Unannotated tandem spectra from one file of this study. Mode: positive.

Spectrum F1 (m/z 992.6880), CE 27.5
```
319.303 = 22
318.300 = 999
300.290 = 104
282.279 = 110
270.280 = 24
264.269 = 21
95.086 = 25
83.086 = 20
81.071 = 32
79.055 = 21
69.071 = 23
```

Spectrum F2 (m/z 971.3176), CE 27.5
```
449.108 = 102
288.058 = 22
287.055 = 999
153.018 = 31
```

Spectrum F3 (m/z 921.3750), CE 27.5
```
617.180 = 44
616.177 = 999
557.164 = 470
498.150 = 312
497.143 = 151
483.127 = 58
```

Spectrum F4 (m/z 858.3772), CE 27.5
```
840.363 = 58
684.275 = 165
576.197 = 164
558.187 = 71
513.165 = 120
485.170 = 54
438.118 = 69
420.108 = 106
408.107 = 67
390.097 = 157
375.087 = 64
372.086 = 140
357.075 = 89
345.075 = 155
329.080 = 65
327.064 = 55
273.092 = 55
247.075 = 92
235.075 = 88
229.155 = 436
86.097 = 106
70.066 = 999
```

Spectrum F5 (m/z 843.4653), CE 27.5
```
843.466 = 999
565.247 = 14
541.509 = 7
498.065 = 6
474.228 = 7
316.204 = 7
311.723 = 7
239.007 = 7
184.074 = 29
147.831 = 6
125.000 = 7
86.098 = 8
81.034 = 8
71.086 = 8
67.055 = 11
```

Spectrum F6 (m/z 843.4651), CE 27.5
```
843.465 = 999
825.458 = 58
789.075 = 12
727.599 = 9
594.131 = 10
590.619 = 10
535.269 = 12
265.785 = 10
184.074 = 18
140.918 = 9
117.091 = 15
94.864 = 9
89.917 = 9
89.060 = 30
87.045 = 11
85.102 = 16
73.066 = 11
71.086 = 19
59.050 = 35
```

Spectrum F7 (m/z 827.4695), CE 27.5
```
827.470 = 999
793.301 = 11
626.322 = 9
367.710 = 9
261.028 = 11
184.074 = 36
143.874 = 9
86.097 = 15
82.962 = 9
81.071 = 12
59.050 = 19
```

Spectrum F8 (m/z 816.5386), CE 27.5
```
816.538 = 63
184.073 = 999
125.000 = 213
104.107 = 28
98.985 = 36
86.097 = 317
71.074 = 44
60.082 = 63
```

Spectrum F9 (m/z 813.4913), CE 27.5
```
813.492 = 999
771.480 = 13
632.930 = 12
302.026 = 12
223.739 = 12
219.043 = 13
184.074 = 72
109.121 = 12
89.061 = 24
86.097 = 17
67.055 = 15
```

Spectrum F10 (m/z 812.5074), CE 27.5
```
812.506 = 56
184.073 = 999
125.000 = 235
104.107 = 30
98.985 = 43
86.097 = 340
71.074 = 42
60.082 = 72
```

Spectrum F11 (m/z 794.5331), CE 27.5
```
794.536 = 40
184.073 = 999
125.000 = 218
104.107 = 27
98.985 = 40
86.097 = 315
71.074 = 42
60.082 = 61
```

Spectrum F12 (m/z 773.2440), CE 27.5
```
427.103 = 199
409.092 = 239
391.081 = 180
379.081 = 261
373.072 = 77
361.071 = 178
349.071 = 449
335.092 = 134
325.071 = 808
321.076 = 295
307.060 = 86
297.076 = 64
296.067 = 70
295.060 = 999
207.029 = 63
203.034 = 158
195.029 = 95
177.019 = 59
121.029 = 116
119.049 = 68
107.050 = 53
86.097 = 127
```

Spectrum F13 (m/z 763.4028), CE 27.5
```
763.402 = 999
535.267 = 10
352.371 = 8
307.124 = 7
185.076 = 8
184.074 = 81
180.839 = 9
125.000 = 14
107.085 = 7
105.970 = 6
93.071 = 8
89.061 = 8
87.045 = 8
86.097 = 21
81.071 = 9
81.034 = 11
71.086 = 9
60.082 = 11
57.071 = 10
55.055 = 8
```

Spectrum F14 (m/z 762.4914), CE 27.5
```
712.454 = 52
184.073 = 999
125.000 = 186
98.985 = 33
86.097 = 286
71.074 = 35
60.082 = 60
```

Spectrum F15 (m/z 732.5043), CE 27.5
```
319.303 = 34
318.300 = 999
300.290 = 123
282.279 = 125
270.278 = 23
264.269 = 25
252.269 = 20
97.102 = 21
95.086 = 36
83.086 = 28
81.071 = 39
79.055 = 20
74.061 = 23
70.066 = 20
69.071 = 35
67.055 = 30
60.045 = 737
57.071 = 28
56.050 = 54
55.055 = 38
```

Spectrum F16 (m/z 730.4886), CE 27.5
```
317.288 = 25
316.285 = 999
298.274 = 104
280.264 = 70
184.074 = 37
119.086 = 32
109.101 = 23
107.086 = 20
95.086 = 63
93.071 = 29
91.055 = 31
83.086 = 29
81.071 = 67
79.055 = 44
69.071 = 35
67.055 = 74
60.045 = 684
56.050 = 33
55.055 = 27
```

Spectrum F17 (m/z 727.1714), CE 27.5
```
673.138 = 426
589.119 = 867
571.109 = 626
523.126 = 398
481.112 = 337
457.114 = 338
421.091 = 527
403.080 = 406
391.081 = 277
379.082 = 801
375.086 = 348
355.081 = 415
351.087 = 314
337.071 = 999
325.070 = 708
321.076 = 340
308.068 = 286
307.060 = 630
295.060 = 500
294.053 = 363
121.029 = 460
85.029 = 261
```

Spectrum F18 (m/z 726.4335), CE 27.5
```
726.435 = 49
184.073 = 999
125.000 = 207
104.107 = 24
98.985 = 37
86.097 = 313
71.074 = 38
60.082 = 62
```

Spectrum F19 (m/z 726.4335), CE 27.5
```
726.432 = 42
184.073 = 999
125.000 = 209
104.107 = 22
98.985 = 36
86.097 = 316
71.074 = 36
60.082 = 61
```

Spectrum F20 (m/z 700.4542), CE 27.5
```
700.455 = 37
184.073 = 999
125.000 = 225
104.107 = 27
98.985 = 34
86.097 = 316
71.074 = 39
60.082 = 62
```

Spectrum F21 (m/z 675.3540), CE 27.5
```
675.354 = 999
615.333 = 145
593.275 = 32
587.336 = 19
535.271 = 23
533.256 = 135
517.262 = 18
505.225 = 25
487.249 = 25
473.237 = 44
461.233 = 112
460.226 = 107
459.217 = 56
447.215 = 43
446.208 = 60
445.200 = 90
433.244 = 73
431.180 = 69
419.225 = 36
417.211 = 31
405.209 = 19
403.194 = 30
```

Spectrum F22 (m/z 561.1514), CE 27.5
```
385.082 = 95
367.072 = 999
349.062 = 100
323.082 = 109
321.067 = 66
311.082 = 72
309.067 = 43
305.072 = 150
295.088 = 267
277.077 = 337
253.077 = 314
235.066 = 178
217.056 = 79
185.030 = 95
167.019 = 52
157.035 = 134
147.014 = 52
145.035 = 50
143.019 = 67
139.024 = 48
119.019 = 60
101.009 = 71
```

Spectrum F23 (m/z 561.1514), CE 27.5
```
385.082 = 95
367.072 = 999
349.062 = 100
323.082 = 109
321.067 = 66
311.082 = 72
309.067 = 43
305.072 = 150
295.088 = 267
277.077 = 337
253.077 = 314
235.066 = 178
217.056 = 79
185.030 = 95
167.019 = 52
157.035 = 134
147.014 = 52
145.035 = 50
143.019 = 67
139.024 = 48
119.019 = 60
101.009 = 71
```

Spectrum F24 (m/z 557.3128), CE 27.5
```
557.312 = 766
411.276 = 137
233.165 = 317
162.091 = 999
161.107 = 30
147.044 = 481
134.060 = 60
127.039 = 24
119.049 = 200
109.029 = 26
105.070 = 30
105.034 = 603
95.086 = 33
93.070 = 23
91.055 = 126
86.097 = 46
85.029 = 25
84.081 = 44
84.045 = 24
81.070 = 43
72.081 = 38
70.066 = 58
```

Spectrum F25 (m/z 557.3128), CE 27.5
```
557.312 = 766
411.276 = 137
233.165 = 317
162.091 = 999
161.107 = 30
147.044 = 481
134.060 = 60
127.039 = 24
119.049 = 200
109.029 = 26
105.070 = 30
105.034 = 603
95.086 = 33
93.070 = 23
91.055 = 126
86.097 = 46
85.029 = 25
84.081 = 44
84.045 = 24
81.070 = 43
72.081 = 38
70.066 = 58
```

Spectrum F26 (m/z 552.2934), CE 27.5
```
552.293 = 72
184.073 = 999
125.000 = 220
104.107 = 38
98.985 = 32
86.097 = 315
71.074 = 33
60.082 = 61
```

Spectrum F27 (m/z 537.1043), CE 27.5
```
366.109 = 23
365.106 = 999
315.017 = 40
285.007 = 37
266.996 = 33
254.996 = 133
212.986 = 45
203.053 = 314
194.988 = 159
185.042 = 138
118.972 = 50
```

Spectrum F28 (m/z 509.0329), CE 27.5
```
509.032 = 92
444.025 = 62
426.015 = 40
403.051 = 155
403.002 = 44
385.033 = 291
303.009 = 61
302.012 = 70
301.010 = 91
284.998 = 77
284.001 = 71
283.000 = 104
262.031 = 46
261.031 = 999
260.000 = 32
258.999 = 59
243.020 = 150
219.020 = 218
177.009 = 83
119.019 = 41
98.976 = 37
97.029 = 34
```

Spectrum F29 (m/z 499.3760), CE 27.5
```
499.376 = 999
114.091 = 5
109.102 = 5
57.071 = 5
```

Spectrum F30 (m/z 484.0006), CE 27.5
```
460.997 = 103
460.001 = 839
442.982 = 121
441.991 = 999
423.979 = 90
417.989 = 100
318.986 = 90
317.989 = 662
316.988 = 443
302.011 = 102
301.011 = 87
299.979 = 607
298.978 = 417
284.001 = 95
275.979 = 349
274.977 = 346
258.999 = 84
257.968 = 247
256.967 = 202
233.968 = 93
232.967 = 99
98.976 = 158
```

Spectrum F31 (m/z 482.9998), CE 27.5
```
460.000 = 62
458.999 = 777
441.991 = 71
440.989 = 849
422.976 = 59
416.989 = 114
358.998 = 60
316.988 = 999
301.010 = 99
298.977 = 951
292.987 = 80
283.000 = 101
274.977 = 620
258.998 = 79
256.967 = 456
250.978 = 77
234.997 = 60
232.967 = 224
216.987 = 69
214.956 = 137
174.976 = 80
98.976 = 140
```

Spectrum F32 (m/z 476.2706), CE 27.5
```
356.086 = 25
314.075 = 149
313.071 = 58
297.191 = 723
239.149 = 690
195.123 = 35
177.112 = 106
165.055 = 41
151.097 = 41
147.101 = 29
147.044 = 75
133.086 = 530
133.050 = 27
115.039 = 25
103.076 = 32
97.029 = 32
89.060 = 999
87.045 = 30
85.029 = 77
70.025 = 45
69.034 = 45
59.050 = 73
```

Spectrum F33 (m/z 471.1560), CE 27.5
```
295.088 = 999
277.077 = 721
259.067 = 42
245.051 = 45
217.056 = 36
203.040 = 80
201.061 = 35
199.045 = 41
187.045 = 44
185.030 = 118
175.045 = 113
167.018 = 36
161.030 = 148
159.014 = 49
157.035 = 243
145.034 = 44
143.019 = 112
139.024 = 40
133.035 = 44
119.019 = 156
109.029 = 43
101.009 = 146
```

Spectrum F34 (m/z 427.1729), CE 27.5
```
427.176 = 181
409.090 = 76
386.162 = 36
295.145 = 38
295.060 = 44
267.149 = 216
236.105 = 37
223.074 = 30
188.072 = 30
179.034 = 999
175.038 = 36
155.105 = 30
139.039 = 42
133.061 = 86
120.081 = 959
103.055 = 44
86.097 = 48
84.081 = 39
72.081 = 60
70.916 = 49
70.066 = 122
69.034 = 33
```

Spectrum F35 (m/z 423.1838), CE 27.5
```
423.184 = 999
261.131 = 130
172.043 = 16
101.043 = 6
```

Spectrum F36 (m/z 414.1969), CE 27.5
```
136.062 = 44
116.071 = 999
70.066 = 637
```

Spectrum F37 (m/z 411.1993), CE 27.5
```
411.199 = 999
393.143 = 5
347.135 = 9
139.039 = 5
123.045 = 6
86.097 = 10
85.029 = 5
70.066 = 6
```

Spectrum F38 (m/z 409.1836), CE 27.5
```
409.183 = 999
287.055 = 5
285.095 = 8
247.131 = 13
229.120 = 5
163.039 = 5
136.076 = 6
125.096 = 7
123.044 = 9
120.081 = 6
110.072 = 5
86.097 = 18
84.081 = 7
72.081 = 7
70.066 = 14
```

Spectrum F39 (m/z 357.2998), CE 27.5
```
339.289 = 320
265.253 = 576
247.242 = 714
149.132 = 302
135.117 = 618
123.117 = 191
121.101 = 895
109.102 = 496
107.086 = 542
97.102 = 418
97.065 = 281
95.086 = 901
93.070 = 642
88.076 = 175
83.086 = 691
81.071 = 930
79.055 = 481
71.086 = 312
69.071 = 999
67.055 = 685
57.071 = 462
55.055 = 642
```

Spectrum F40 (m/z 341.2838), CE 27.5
```
341.280 = 887
323.273 = 999
201.164 = 382
189.164 = 405
187.148 = 899
173.133 = 341
161.132 = 522
159.117 = 492
147.117 = 321
145.101 = 564
133.101 = 455
131.086 = 335
121.102 = 425
119.086 = 729
109.102 = 448
107.086 = 625
105.070 = 561
95.086 = 696
93.070 = 573
81.071 = 653
69.071 = 339
67.055 = 355
```

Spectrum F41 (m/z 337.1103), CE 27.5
```
337.110 = 999
295.088 = 16
277.077 = 16
216.970 = 6
175.058 = 5
157.035 = 8
101.009 = 9
70.066 = 9
60.057 = 5
```

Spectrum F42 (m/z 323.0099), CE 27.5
```
323.009 = 200
299.989 = 127
261.009 = 325
251.025 = 136
249.009 = 246
233.015 = 346
205.020 = 153
191.004 = 155
189.025 = 282
177.024 = 226
171.014 = 226
161.030 = 530
153.025 = 147
147.014 = 616
143.019 = 835
135.014 = 259
129.004 = 177
119.019 = 999
101.009 = 860
89.009 = 214
84.081 = 201
70.999 = 142
```

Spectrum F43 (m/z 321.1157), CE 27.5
```
321.116 = 999
116.071 = 10
70.066 = 11
69.486 = 27
```

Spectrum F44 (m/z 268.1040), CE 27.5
```
268.104 = 59
136.062 = 999
```

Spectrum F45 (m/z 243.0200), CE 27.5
```
243.020 = 485
234.007 = 26
225.008 = 84
220.021 = 66
219.945 = 22
219.020 = 999
217.041 = 121
201.009 = 140
182.998 = 51
178.010 = 29
177.010 = 812
158.999 = 220
140.988 = 81
137.029 = 44
134.998 = 40
119.019 = 404
116.986 = 95
101.009 = 312
98.976 = 198
82.998 = 37
56.966 = 29
```

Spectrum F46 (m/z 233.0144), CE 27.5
```
233.014 = 40
218.982 = 32
191.004 = 34
182.990 = 27
177.025 = 308
161.030 = 769
159.014 = 156
151.990 = 29
149.029 = 28
147.014 = 39
143.019 = 417
137.030 = 91
135.014 = 24
131.019 = 104
119.019 = 999
113.008 = 34
101.009 = 901
89.009 = 111
82.998 = 127
77.009 = 53
70.999 = 94
58.999 = 31
```

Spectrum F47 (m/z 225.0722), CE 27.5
```
220.021 = 199
219.999 = 305
210.993 = 332
209.005 = 214
201.008 = 142
196.996 = 407
189.000 = 167
187.991 = 212
187.010 = 218
184.007 = 429
175.001 = 999
165.996 = 347
153.996 = 140
153.006 = 737
144.001 = 455
139.009 = 416
132.001 = 322
130.004 = 354
119.019 = 263
118.004 = 168
101.009 = 179
56.966 = 206
```

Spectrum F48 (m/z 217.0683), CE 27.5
```
217.068 = 999
166.867 = 42
159.328 = 31
122.916 = 35
110.467 = 37
75.720 = 36
70.761 = 73
70.758 = 52
68.792 = 34
61.632 = 30
52.766 = 31
```

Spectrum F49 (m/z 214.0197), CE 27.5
```
191.004 = 221
186.025 = 126
170.030 = 96
163.009 = 136
153.025 = 103
147.014 = 100
144.999 = 80
142.035 = 999
135.014 = 276
124.024 = 373
119.019 = 506
118.035 = 63
117.004 = 62
101.009 = 770
100.025 = 125
95.019 = 129
89.009 = 400
82.998 = 110
82.014 = 102
77.009 = 309
70.999 = 430
58.999 = 160
```

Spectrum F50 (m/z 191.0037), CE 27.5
```
191.004 = 145
186.031 = 113
168.051 = 59
163.009 = 97
153.024 = 294
151.009 = 45
145.035 = 97
135.014 = 513
132.999 = 99
119.019 = 302
117.004 = 96
107.019 = 164
101.009 = 209
100.025 = 54
95.019 = 293
89.009 = 765
85.085 = 53
84.081 = 73
77.009 = 999
70.999 = 782
58.999 = 447
56.966 = 70
```

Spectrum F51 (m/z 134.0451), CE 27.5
```
131.019 = 289
128.995 = 785
128.979 = 151
126.991 = 166
125.992 = 789
121.017 = 295
120.020 = 267
119.019 = 999
118.035 = 192
116.987 = 430
111.029 = 129
107.982 = 166
101.009 = 402
100.025 = 763
89.017 = 481
88.027 = 154
82.014 = 173
81.035 = 135
80.012 = 217
69.034 = 141
57.034 = 317
56.966 = 295
```

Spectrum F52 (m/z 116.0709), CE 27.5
```
116.071 = 81
70.066 = 999
```

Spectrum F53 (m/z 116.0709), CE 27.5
```
116.071 = 86
70.066 = 999
```

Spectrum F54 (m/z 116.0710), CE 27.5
```
116.071 = 78
70.066 = 999
```

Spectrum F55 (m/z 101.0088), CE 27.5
```
101.009 = 999
83.015 = 175
82.998 = 147
58.962 = 66
56.966 = 69
```

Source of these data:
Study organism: Tamarindus indica
Acquired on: Q Exactive
Title: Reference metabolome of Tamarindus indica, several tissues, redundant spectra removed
